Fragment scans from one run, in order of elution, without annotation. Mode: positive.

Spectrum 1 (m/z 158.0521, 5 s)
m/z:66.005 ab:25,
m/z:75.010 ab:180,
m/z:81.010 ab:106,
m/z:84.015 ab:367,
m/z:90.015 ab:220,
m/z:93.021 ab:63,
m/z:99.021 ab:33,
m/z:103.023 ab:189,
m/z:112.028 ab:999,
m/z:131.002 ab:21

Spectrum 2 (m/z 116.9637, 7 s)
m/z:70.066 ab:999,
m/z:71.050 ab:26,
m/z:71.069 ab:187,
m/z:72.938 ab:21,
m/z:99.045 ab:32

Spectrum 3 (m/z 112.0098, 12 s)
m/z:56.966 ab:157,
m/z:57.034 ab:20,
m/z:66.005 ab:50,
m/z:75.010 ab:449,
m/z:81.010 ab:24,
m/z:84.016 ab:999,
m/z:90.016 ab:56,
m/z:93.021 ab:292

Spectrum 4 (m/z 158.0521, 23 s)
m/z:69.071 ab:30,
m/z:75.010 ab:118,
m/z:81.010 ab:72,
m/z:84.016 ab:326,
m/z:90.016 ab:195,
m/z:93.021 ab:97,
m/z:99.021 ab:54,
m/z:103.023 ab:149,
m/z:111.969 ab:82,
m/z:112.029 ab:999,
m/z:121.034 ab:34,
m/z:128.951 ab:32

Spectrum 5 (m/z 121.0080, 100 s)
m/z:56.966 ab:43,
m/z:67.936 ab:47,
m/z:84.016 ab:39,
m/z:84.960 ab:999,
m/z:85.946 ab:126,
m/z:91.055 ab:34,
m/z:93.070 ab:91,
m/z:95.050 ab:47,
m/z:102.971 ab:86,
m/z:103.956 ab:59,
m/z:105.045 ab:20

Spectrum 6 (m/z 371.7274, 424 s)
m/z:70.066 ab:34,
m/z:73.048 ab:949,
m/z:74.047 ab:44,
m/z:86.097 ab:148,
m/z:91.058 ab:999,
m/z:92.057 ab:38,
m/z:129.102 ab:48,
m/z:266.999 ab:37,
m/z:268.979 ab:80,
m/z:285.010 ab:882,
m/z:286.010 ab:260,
m/z:299.062 ab:60,
m/z:355.070 ab:210,
m/z:356.071 ab:105

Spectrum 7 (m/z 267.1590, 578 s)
m/z:71.050 ab:790,
m/z:95.050 ab:950,
m/z:107.086 ab:987,
m/z:109.065 ab:999,
m/z:113.060 ab:640,
m/z:119.086 ab:840,
m/z:147.117 ab:677,
m/z:161.133 ab:812,
m/z:171.117 ab:627,
m/z:189.128 ab:665,
m/z:203.143 ab:654,
m/z:231.139 ab:667,
m/z:249.148 ab:670,
m/z:267.160 ab:654

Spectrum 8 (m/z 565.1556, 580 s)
m/z:86.097 ab:454,
m/z:295.061 ab:423,
m/z:307.061 ab:231,
m/z:325.071 ab:549,
m/z:337.071 ab:306,
m/z:349.071 ab:657,
m/z:379.082 ab:870,
m/z:391.082 ab:999,
m/z:403.082 ab:236,
m/z:409.093 ab:880,
m/z:427.104 ab:488,
m/z:433.093 ab:426,
m/z:463.104 ab:235,
m/z:481.115 ab:338

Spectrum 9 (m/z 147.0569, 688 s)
m/z:91.055 ab:30,
m/z:92.058 ab:45,
m/z:118.066 ab:274,
m/z:119.069 ab:999

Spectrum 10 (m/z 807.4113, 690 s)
m/z:148.076 ab:352,
m/z:166.087 ab:978,
m/z:194.082 ab:265,
m/z:247.169 ab:22,
m/z:273.160 ab:720,
m/z:291.171 ab:149,
m/z:301.155 ab:999,
m/z:302.158 ab:28,
m/z:319.166 ab:769,
m/z:320.169 ab:21

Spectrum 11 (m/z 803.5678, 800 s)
m/z:159.117 ab:45,
m/z:161.133 ab:26,
m/z:213.128 ab:40,
m/z:213.164 ab:36,
m/z:231.138 ab:31,
m/z:279.210 ab:20,
m/z:281.227 ab:41,
m/z:305.227 ab:43,
m/z:323.238 ab:128,
m/z:341.248 ab:999,
m/z:342.251 ab:29,
m/z:355.264 ab:108,
m/z:359.259 ab:100,
m/z:373.274 ab:26

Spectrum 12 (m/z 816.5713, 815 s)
m/z:147.117 ab:26,
m/z:159.117 ab:92,
m/z:161.133 ab:35,
m/z:173.133 ab:30,
m/z:199.148 ab:26,
m/z:213.164 ab:26,
m/z:319.242 ab:60,
m/z:337.253 ab:199,
m/z:343.263 ab:29,
m/z:353.248 ab:39,
m/z:355.263 ab:999,
m/z:356.266 ab:77,
m/z:373.273 ab:374,
m/z:391.284 ab:54

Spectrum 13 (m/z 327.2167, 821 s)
m/z:81.071 ab:703,
m/z:86.097 ab:768,
m/z:95.086 ab:859,
m/z:109.102 ab:844,
m/z:111.081 ab:716,
m/z:123.081 ab:968,
m/z:165.055 ab:959,
m/z:253.086 ab:972,
m/z:263.071 ab:747,
m/z:267.065 ab:728,
m/z:273.185 ab:736,
m/z:281.082 ab:777,
m/z:291.196 ab:999,
m/z:309.076 ab:826

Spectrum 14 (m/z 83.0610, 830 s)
m/z:55.055 ab:999,
m/z:83.061 ab:286

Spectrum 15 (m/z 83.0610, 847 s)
m/z:55.055 ab:999,
m/z:59.050 ab:23,
m/z:61.981 ab:23,
m/z:83.061 ab:274

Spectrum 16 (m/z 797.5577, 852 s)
m/z:145.101 ab:44,
m/z:159.117 ab:55,
m/z:213.164 ab:67,
m/z:245.154 ab:45,
m/z:319.243 ab:46,
m/z:335.238 ab:60,
m/z:337.252 ab:72,
m/z:353.249 ab:180,
m/z:354.252 ab:66,
m/z:355.264 ab:999,
m/z:356.268 ab:47,
m/z:371.259 ab:95,
m/z:373.275 ab:136,
m/z:389.269 ab:52

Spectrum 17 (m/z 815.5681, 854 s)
m/z:159.117 ab:88,
m/z:245.154 ab:56,
m/z:319.243 ab:62,
m/z:335.239 ab:66,
m/z:337.252 ab:111,
m/z:353.248 ab:147,
m/z:354.251 ab:51,
m/z:355.263 ab:999,
m/z:356.267 ab:78,
m/z:371.258 ab:206,
m/z:372.264 ab:46,
m/z:373.274 ab:150,
m/z:389.269 ab:103,
m/z:390.271 ab:45

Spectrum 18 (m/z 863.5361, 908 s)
m/z:159.117 ab:22,
m/z:213.164 ab:34,
m/z:215.180 ab:22,
m/z:227.180 ab:24,
m/z:241.195 ab:26,
m/z:245.154 ab:28,
m/z:247.170 ab:23,
m/z:261.185 ab:29,
m/z:319.242 ab:35,
m/z:337.253 ab:55,
m/z:355.263 ab:999,
m/z:356.267 ab:30,
m/z:357.279 ab:103,
m/z:373.274 ab:165

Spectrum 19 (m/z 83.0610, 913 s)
m/z:55.055 ab:999,
m/z:83.061 ab:422

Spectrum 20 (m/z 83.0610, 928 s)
m/z:55.055 ab:999,
m/z:58.915 ab:30,
m/z:83.061 ab:345

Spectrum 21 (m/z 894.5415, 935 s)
m/z:313.217 ab:22,
m/z:325.253 ab:63,
m/z:337.253 ab:46,
m/z:353.248 ab:24,
m/z:355.264 ab:999,
m/z:356.267 ab:53,
m/z:371.259 ab:221,
m/z:373.274 ab:753,
m/z:374.277 ab:36,
m/z:389.269 ab:53

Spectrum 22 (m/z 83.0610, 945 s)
m/z:53.039 ab:61,
m/z:55.055 ab:999,
m/z:73.878 ab:35,
m/z:75.949 ab:32,
m/z:83.061 ab:272

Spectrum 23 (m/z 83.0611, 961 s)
m/z:55.055 ab:999,
m/z:83.061 ab:285

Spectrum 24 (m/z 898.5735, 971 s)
m/z:241.196 ab:22,
m/z:313.218 ab:26,
m/z:319.244 ab:27,
m/z:337.253 ab:48,
m/z:355.264 ab:999,
m/z:356.267 ab:76,
m/z:357.279 ab:118,
m/z:373.274 ab:699,
m/z:374.278 ab:44

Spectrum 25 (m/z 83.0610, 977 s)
m/z:55.055 ab:999,
m/z:56.030 ab:42,
m/z:83.061 ab:402

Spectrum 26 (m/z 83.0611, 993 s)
m/z:55.055 ab:999,
m/z:56.916 ab:45,
m/z:83.061 ab:373

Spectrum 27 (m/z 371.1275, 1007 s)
m/z:73.048 ab:803,
m/z:75.027 ab:26,
m/z:91.058 ab:883,
m/z:148.076 ab:42,
m/z:166.087 ab:466,
m/z:167.056 ab:34,
m/z:266.999 ab:40,
m/z:268.979 ab:85,
m/z:285.010 ab:999,
m/z:286.011 ab:71,
m/z:299.062 ab:68,
m/z:303.021 ab:41,
m/z:355.070 ab:332,
m/z:356.071 ab:33

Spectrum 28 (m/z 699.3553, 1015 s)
m/z:98.985 ab:999,
m/z:155.047 ab:206,
m/z:211.109 ab:103,
m/z:355.264 ab:77

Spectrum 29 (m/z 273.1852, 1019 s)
m/z:67.055 ab:110,
m/z:95.086 ab:286,
m/z:97.065 ab:107,
m/z:109.102 ab:242,
m/z:148.076 ab:112,
m/z:157.101 ab:110,
m/z:163.076 ab:112,
m/z:171.117 ab:260,
m/z:189.091 ab:290,
m/z:203.107 ab:457,
m/z:227.180 ab:811,
m/z:233.091 ab:344,
m/z:255.175 ab:432,
m/z:273.188 ab:999

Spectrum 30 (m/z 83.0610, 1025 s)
m/z:55.055 ab:999,
m/z:62.052 ab:62,
m/z:83.061 ab:349

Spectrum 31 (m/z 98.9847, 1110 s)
m/z:57.046 ab:67,
m/z:71.050 ab:240,
m/z:79.055 ab:45,
m/z:81.071 ab:216,
m/z:98.985 ab:999

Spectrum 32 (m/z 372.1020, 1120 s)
m/z:73.048 ab:817,
m/z:74.047 ab:85,
m/z:74.051 ab:44,
m/z:91.058 ab:999,
m/z:92.058 ab:92,
m/z:92.062 ab:38,
m/z:269.980 ab:40,
m/z:285.011 ab:508,
m/z:286.011 ab:682,
m/z:287.011 ab:29,
m/z:300.064 ab:36,
m/z:355.073 ab:77,
m/z:356.071 ab:324,
m/z:357.068 ab:34

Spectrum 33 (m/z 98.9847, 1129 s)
m/z:57.046 ab:68,
m/z:71.050 ab:340,
m/z:79.055 ab:37,
m/z:81.071 ab:271,
m/z:98.985 ab:999

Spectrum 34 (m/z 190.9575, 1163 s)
m/z:59.050 ab:56,
m/z:108.905 ab:714,
m/z:149.931 ab:999,
m/z:167.056 ab:64,
m/z:167.942 ab:61

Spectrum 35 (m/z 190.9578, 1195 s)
m/z:95.068 ab:74,
m/z:108.905 ab:718,
m/z:149.931 ab:999,
m/z:167.942 ab:120,
m/z:178.901 ab:65,
m/z:184.806 ab:77

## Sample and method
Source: Mus musculus
Mass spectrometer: Q-Exactive
Preparation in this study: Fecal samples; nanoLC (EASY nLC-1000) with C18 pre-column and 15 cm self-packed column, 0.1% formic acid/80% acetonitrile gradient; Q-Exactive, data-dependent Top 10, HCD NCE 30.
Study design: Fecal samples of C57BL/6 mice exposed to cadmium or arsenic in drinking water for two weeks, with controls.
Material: feces
Strain: C57BL/6
Time: 2 weeks exposure
Medium: drinking water
Method: nanoLC Q-Exactive positive DDA
Title: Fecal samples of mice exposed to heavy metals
